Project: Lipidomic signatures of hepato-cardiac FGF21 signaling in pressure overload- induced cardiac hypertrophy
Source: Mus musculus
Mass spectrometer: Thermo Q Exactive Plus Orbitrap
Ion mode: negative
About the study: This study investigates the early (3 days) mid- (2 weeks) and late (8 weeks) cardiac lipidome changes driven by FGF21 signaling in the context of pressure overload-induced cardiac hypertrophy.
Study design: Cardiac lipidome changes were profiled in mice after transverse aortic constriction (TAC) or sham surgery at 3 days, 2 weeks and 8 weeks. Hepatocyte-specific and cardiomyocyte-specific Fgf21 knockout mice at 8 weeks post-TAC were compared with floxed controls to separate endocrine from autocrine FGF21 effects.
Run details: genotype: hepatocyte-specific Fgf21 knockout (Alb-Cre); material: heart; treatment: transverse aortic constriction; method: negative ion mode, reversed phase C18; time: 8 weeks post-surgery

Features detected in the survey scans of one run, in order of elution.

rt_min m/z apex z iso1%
15.04 209.0924 6.5e4 - -
15.05 1470.9509 1.9e5 - -
15.05 722.6676 9.1e4 - -
15.05 212.9974 8.3e4 - -
15.05 1027.8676 6.8e4 - -
15.05 691.0423 6.6e4 - -
15.05 493.0498 6.4e4 - -
15.06 557.0257 7.2e4 - -
15.06 541.0508 6.9e4 - -
15.06 567.0285 6.5e4 - -
15.06 615.0304 6.5e4 - -
15.06 435.0277 6.5e4 - -
15.06 517.0313 6.3e4 - -
15.06 417.0009 5.9e4 - -
15.08 736.4879 7.4e4 - -
15.08 317.0052 6.9e4 - -
15.10 543.0286 6.3e4 - -
15.10 401.0427 6.1e4 - -
15.11 180.9883 1.1e5 - -
15.11 748.4876 9.1e4 2 136
15.11 609.0386 7.1e4 - -
15.11 449.0069 6.7e4 - -
15.11 601.0310 6.5e4 - -
15.11 395.0353 6.1e4 - -
15.12 445.0321 7.6e4 - -
15.12 230.9879 7.5e4 - -
15.12 573.0571 6.5e4 - -
15.12 623.0543 6.4e4 - -
15.13 293.1797 1.4e5 - -
15.13 497.0247 8.6e4 - -
15.14 495.0289 7.4e4 - -
15.14 515.0151 7.1e4 - -
15.15 421.0123 6.6e4 - -
15.15 417.0175 6.4e4 - -
15.16 661.0324 6.2e4 - -
15.16 605.0638 5.9e4 - -
15.18 158.8919 2.6e5 - -
15.18 625.0503 6.9e4 - -
15.18 509.0442 6.7e4 - -
15.18 673.0517 6.2e4 - -
15.19 160.8850 1.6e5 - -
15.21 338.8582 7.5e4 - -
15.22 244.8971 2.3e5 - -
15.22 198.9035 1.1e5 - -
15.22 335.8568 8.2e4 - -
15.22 247.8923 7.9e4 - -
15.22 195.8100 6.7e4 - -
15.22 197.8071 6.2e4 - -
15.24 217.8777 1.2e5 - -
15.24 199.8502 1.1e5 - -
15.24 203.8774 7.6e4 - -
15.24 230.9313 7.5e4 - -
15.24 190.8583 6.7e4 - -
15.24 258.9009 6.6e4 - -
15.25 387.0268 1.1e5 - -
15.25 607.0597 6.0e4 - -
15.25 571.0412 6.0e4 - -
15.26 1423.9661 2.5e5 1 90
15.26 308.9981 6.7e4 - -
15.26 541.0310 6.2e4 - -
15.26 249.1244 6.1e4 - -
15.27 415.0215 9.5e4 - -
15.27 255.0061 7.2e4 - -
15.28 423.0083 8.1e4 - -
15.28 653.0451 6.1e4 - -
15.29 1471.9637 1.5e5 1 106
15.29 513.0192 7.8e4 - -
15.29 467.0341 7.5e4 - -
15.29 385.0115 6.9e4 - -
15.29 539.0351 6.2e4 - -
15.29 625.0326 6.1e4 - -
15.29 555.0295 6.1e4 - -
15.29 533.0065 6.1e4 - -
15.29 581.0440 6.0e4 - -
15.29 331.0229 5.9e4 - -
15.29 573.0200 5.9e4 - -
15.30 373.0108 1.2e5 - -
15.30 234.9996 8.7e4 - -
15.30 413.0259 8.3e4 - -
15.30 527.0349 8.1e4 - -
15.30 577.0320 8.0e4 - -
15.30 479.0341 7.8e4 - -
15.30 230.9881 7.2e4 - -
15.30 657.0569 7.0e4 - -
15.30 397.2273 6.9e4 - -
15.30 395.0352 6.2e4 - -
15.30 491.0342 6.1e4 - -
15.30 403.0020 6.0e4 - -
15.30 334.9979 5.9e4 - -
15.30 563.0163 5.9e4 - -
15.31 724.4876 1.4e5 2 88
15.31 621.0384 8.6e4 - -
15.31 561.0371 8.5e4 - -
15.31 231.0047 7.8e4 - -
15.31 433.0487 6.5e4 - -
15.31 507.0284 6.4e4 - -
15.31 209.0035 6.1e4 - -
15.31 575.0532 6.0e4 - -
15.32 431.0164 9.1e4 - -
15.32 264.9908 7.2e4 - -
15.32 675.0476 6.9e4 - -
15.32 485.0249 6.5e4 - -
15.32 521.0442 6.1e4 - -
15.33 317.0069 6.7e4 - -
15.33 509.0243 6.3e4 - -
15.33 525.0560 5.9e4 - -
15.34 158.8919 2.2e5 - -
15.34 569.0244 6.7e4 - -
15.34 381.2326 6.0e4 - -
15.35 219.0045 7.8e4 - -
15.35 335.0140 7.8e4 - -
15.35 194.9878 6.6e4 - -
15.36 595.0228 6.7e4 - -
15.36 274.9958 6.3e4 - -
15.37 633.0378 7.0e4 - -
15.39 176.8584 3.1e5 - -
15.39 525.0187 6.1e4 - -
15.41 1198.8797 8.0e4 1 72
15.42 611.0342 7.1e4 - -
15.42 286.1412 6.3e4 - -
15.44 158.8918 1.8e5 - -
15.45 637.5898 6.1e4 - -
15.45 242.1761 6.0e4 - -
15.51 158.8919 2.5e5 - -
15.51 176.8865 7.8e4 - -
15.51 235.9305 6.0e4 - -
15.51 162.8872 5.9e4 - -
15.52 163.8865 1.7e5 - -
15.52 199.8502 1.3e5 - -
15.52 172.8886 7.2e4 - -
15.52 230.9876 6.4e4 - -
15.54 461.0436 7.1e4 - -
15.55 619.0217 6.6e4 - -
15.56 1425.9817 1.1e5 1 107
15.56 725.4950 8.2e4 2 79
15.58 381.0201 6.8e4 - -
15.58 467.0339 5.9e4 - -
15.60 399.0270 6.4e4 - -
15.60 358.9956 6.0e4 - -
15.61 1478.0124 2.3e5 1 98
15.61 295.0013 6.4e4 - -
15.61 429.0370 6.3e4 - -
15.61 169.0071 5.9e4 - -
15.64 158.8919 2.3e5 - -
15.64 591.0283 7.0e4 - -
15.66 453.0183 5.9e4 - -
15.68 531.0470 6.0e4 - -
15.70 179.8560 2.6e5 - -
15.70 155.8644 7.2e4 - -
15.70 191.8572 6.2e4 - -
15.72 208.8484 2.2e5 - -
15.72 213.8464 9.3e4 - -
15.72 222.8736 5.9e4 - -
15.73 186.1126 3.6e5 - -
15.73 240.8250 2.1e5 - -
15.73 239.8682 1.5e5 - -
15.73 333.8567 1.2e5 - -
15.73 230.9882 8.0e4 - -
15.73 236.8685 8.0e4 - -
15.73 655.0417 7.5e4 - -
15.73 174.8268 7.2e4 - -
15.73 194.8526 7.1e4 - -
15.73 220.8725 6.9e4 - -
15.73 581.0441 6.9e4 - -
15.73 607.0415 6.2e4 - -
15.73 185.9102 5.9e4 - -
15.75 246.8236 3.5e5 - -
15.75 211.8462 1.7e5 - -
15.75 242.8234 1.5e5 - -
15.75 167.8332 7.2e4 - -
15.75 198.8636 5.9e4 - -
15.77 156.0654 1.5e5 - -
15.77 245.0042 7.6e4 - -
15.77 610.5617 7.1e4 - -
15.77 565.0491 7.0e4 - -
15.77 589.0320 6.6e4 - -
15.77 174.0761 6.2e4 - -
15.80 323.0138 1.1e5 - -
15.83 367.0041 6.5e4 - -
15.85 293.1797 1.6e5 - -
15.85 673.4824 8.0e4 - -
15.85 221.0926 7.2e4 - -
15.86 623.0544 5.9e4 - -
15.87 1027.8679 7.2e4 - -
15.90 166.0862 1.6e5 - -
15.90 223.1083 6.8e4 - -
15.91 265.1559 6.9e4 - -
15.93 403.0215 8.7e4 - -
15.94 158.8919 2.3e5 - -
15.94 235.9306 5.9e4 - -
15.97 267.0064 6.6e4 - -
15.97 303.0075 6.0e4 - -
15.98 218.8773 1.3e5 - -
16.00 205.8770 3.5e5 - -
16.00 178.8553 1.8e5 - -
16.00 199.8483 1.2e5 - -
16.00 172.8309 9.4e4 - -
16.00 367.0205 6.5e4 - -
16.00 212.9102 6.2e4 - -
16.00 200.1032 6.0e4 - -
16.00 627.0294 6.0e4 - -
16.00 224.8706 5.9e4 - -
16.02 206.8500 4.2e5 - -
16.02 201.8791 4.2e5 - -
16.02 170.8321 4.1e5 - -
16.02 195.8543 3.8e5 - -
16.02 204.8782 3.7e5 - -
16.02 197.8513 3.6e5 - -
16.02 163.8391 3.4e5 - -
16.02 168.8351 3.1e5 - -
16.02 214.8508 3.0e5 - -
16.02 165.8362 2.9e5 - -
16.02 214.8458 2.9e5 - -
16.02 161.9124 2.7e5 - -
16.02 199.8502 2.7e5 - -
16.02 218.8750 2.6e5 - -
16.02 209.8799 2.4e5 - -
16.02 173.8813 2.3e5 - -
16.02 206.8784 2.2e5 - -
16.02 203.8774 1.8e5 - -
16.02 181.8562 1.6e5 - -
16.02 212.8451 1.6e5 - -
16.02 249.8919 1.5e5 - -
16.02 248.8257 1.5e5 - -
16.02 194.8525 1.4e5 - -
16.02 234.8196 1.3e5 - -
16.02 334.8556 1.3e5 - -
16.02 167.8332 1.2e5 - -
16.02 201.8582 1.2e5 - -
16.02 174.8279 1.1e5 - -
16.02 216.8479 1.0e5 - -
16.02 155.8644 1.0e5 - -
16.02 222.8293 9.7e4 - -
16.02 335.8567 9.6e4 - -
16.02 338.8581 9.6e4 - -
16.02 220.8725 9.1e4 - -
16.02 247.8988 8.4e4 - -
16.02 233.8694 7.9e4 - -
16.02 185.9102 7.8e4 - -
16.02 222.8737 7.5e4 - -
16.02 225.9261 7.1e4 - -
16.02 230.9878 6.3e4 - -
16.05 336.8563 1.9e5 - -
16.05 184.8577 1.6e5 - -
16.05 205.0975 8.0e4 - -
16.05 236.8686 7.5e4 - -
16.05 379.0208 5.9e4 - -
16.06 197.9056 9.2e4 - -
16.06 399.0101 8.2e4 - -
16.06 212.9974 8.1e4 - -
16.06 381.0200 7.9e4 - -
16.06 263.1404 6.7e4 - -
16.07 976.8351 1.4e5 - -
16.07 218.1293 1.2e5 - -
16.07 201.8472 6.5e4 - -
16.09 249.1244 6.1e4 - -
16.12 158.8918 2.3e5 - -
16.13 221.1290 3.2e5 - -
16.13 747.6164 6.5e4 - -
16.14 332.9985 7.5e4 - -
16.14 709.6479 6.8e4 - -
16.15 421.0121 6.1e4 - -
16.15 279.0064 6.1e4 - -
16.15 401.0428 6.0e4 - -
16.17 158.8919 2.5e5 - -
16.18 353.2164 6.6e4 - -
16.18 629.0256 6.4e4 - -
16.18 623.0544 6.0e4 - -
16.21 247.1087 1.1e5 - -
16.22 217.0977 8.1e4 - -
16.22 229.0979 7.0e4 - -
16.22 379.2695 6.3e4 - -
16.22 1027.8681 6.2e4 - -
16.24 253.1194 1.6e5 - -
16.26 238.9321 6.2e4 - -
16.26 381.2325 6.1e4 - -
16.28 286.1412 6.3e4 - -
16.30 230.9877 7.2e4 - -
16.30 194.0814 6.9e4 - -
16.31 206.9879 5.9e4 - -
16.33 176.8584 4.3e5 - -
16.33 180.8551 3.1e5 - -
16.33 211.8493 2.8e5 - -
16.33 243.9529 2.2e5 - -
16.33 201.8012 1.2e5 - -
16.33 330.8576 1.2e5 - -
16.33 189.8605 1.1e5 - -
16.33 237.8674 8.2e4 - -
16.33 185.9102 7.8e4 - -
16.33 167.8333 7.6e4 - -
16.33 201.8472 6.8e4 - -
16.33 267.0064 6.5e4 - -
16.33 224.8706 6.1e4 - -
16.33 269.0022 6.0e4 - -
16.33 228.1350 5.9e4 - -
16.35 165.8362 2.4e5 - -
16.35 172.8291 2.0e5 - -
16.35 153.8673 1.6e5 - -
16.35 174.8279 9.2e4 - -
16.35 234.8197 6.9e4 - -
16.35 225.9261 6.9e4 - -
16.35 191.8576 6.3e4 - -
16.35 247.8989 6.0e4 - -
16.36 224.8264 8.0e4 - -
16.36 477.0184 6.8e4 - -
16.36 193.8147 6.5e4 - -
16.36 222.8736 6.0e4 - -
16.37 209.9483 1.6e5 - -
16.37 191.0816 1.1e5 - -
16.37 193.0973 7.2e4 - -
16.40 371.0152 9.6e4 - -
16.40 175.0866 7.4e4 - -
16.40 175.0502 7.0e4 - -
16.42 219.1133 1.8e5 - -
16.42 189.0660 7.6e4 - -
16.42 397.0312 6.1e4 - -
16.43 279.1716 2.2e5 - -
16.43 235.1085 1.6e5 - -
16.43 214.0979 9.9e4 - -
16.43 221.0926 7.0e4 - -
16.43 173.0709 6.8e4 - -
16.43 165.0658 6.4e4 - -
16.45 609.5580 2.1e5 1 42
16.45 581.5268 1.9e5 1 39
16.45 159.0552 1.8e5 - -
16.45 176.0706 1.6e5 - -
16.45 709.6477 9.3e4 - -
16.45 275.1405 9.1e4 - -
16.45 1027.8676 8.7e4 1 84
16.45 701.5849 8.1e4 - -
16.45 726.6464 8.0e4 - -
16.45 166.0498 6.4e4 - -
16.46 207.0768 7.9e4 - -
16.46 231.1136 7.1e4 - -
16.46 215.0820 7.0e4 - -
16.46 220.1086 6.8e4 - -
16.46 637.5896 6.8e4 - -
16.46 635.0545 6.0e4 - -
16.50 164.8880 8.9e4 - -
16.50 224.9980 6.2e4 - -
16.51 353.0246 9.3e4 - -
16.51 238.9321 8.8e4 - -
16.51 453.0184 6.4e4 - -
16.51 843.5939 6.2e4 - -
16.51 232.9295 6.2e4 - -
16.51 297.2438 6.2e4 - -
16.53 158.8919 2.7e5 - -
16.53 236.9299 1.9e5 - -
16.53 246.9998 1.1e5 - -
16.53 230.9312 9.1e4 - -
16.53 161.8883 7.2e4 - -
16.53 505.0117 6.2e4 - -
16.54 298.1566 2.3e5 - -
16.54 178.8873 1.3e5 - -
16.54 175.8877 8.1e4 - -
16.55 230.9878 6.4e4 - -
16.56 222.8777 2.4e5 - -
16.56 315.0077 7.5e4 - -
16.56 235.9306 7.0e4 - -
16.56 224.9956 6.8e4 - -
16.56 515.0520 6.7e4 - -
16.56 431.0162 6.2e4 - -
16.57 307.0024 7.2e4 - -
16.57 363.0096 7.0e4 - -
16.59 503.0161 7.0e4 - -
16.59 537.0183 6.8e4 - -
16.59 263.7724 6.7e4 - -
16.59 697.0506 5.9e4 - -
16.60 395.0154 7.2e4 - -
16.60 629.0624 6.9e4 - -
16.60 155.8644 6.5e4 - -
16.60 461.0438 6.4e4 - -
16.60 295.0014 6.3e4 - -
16.60 449.0439 5.9e4 - -
16.61 187.0966 7.1e4 - -
16.61 691.0423 6.5e4 - -
16.62 391.0022 6.7e4 - -
16.63 171.0189 7.1e4 - -
16.63 284.9972 6.1e4 - -
16.65 597.0189 5.9e4 - -
16.66 251.1401 1.1e5 - -
16.66 212.9973 8.2e4 - -
16.66 543.0468 7.0e4 - -
16.66 477.0381 6.4e4 - -
16.66 189.8605 6.4e4 - -
16.66 477.0186 6.3e4 - -
16.67 165.8362 1.5e5 - -
16.67 174.8279 6.7e4 - -
16.68 265.1559 6.6e4 - -
16.69 237.1242 5.9e4 - -
16.72 385.0114 7.0e4 - -
16.74 172.8887 8.1e4 - -
16.75 229.0090 9.3e4 - -
16.75 162.8872 7.5e4 - -
16.77 187.9409 5.9e4 - -
16.81 319.8175 6.7e4 - -
16.81 255.0262 6.5e4 - -
16.81 657.0571 6.4e4 - -
16.81 274.9960 6.2e4 - -
16.81 589.0320 6.1e4 - -
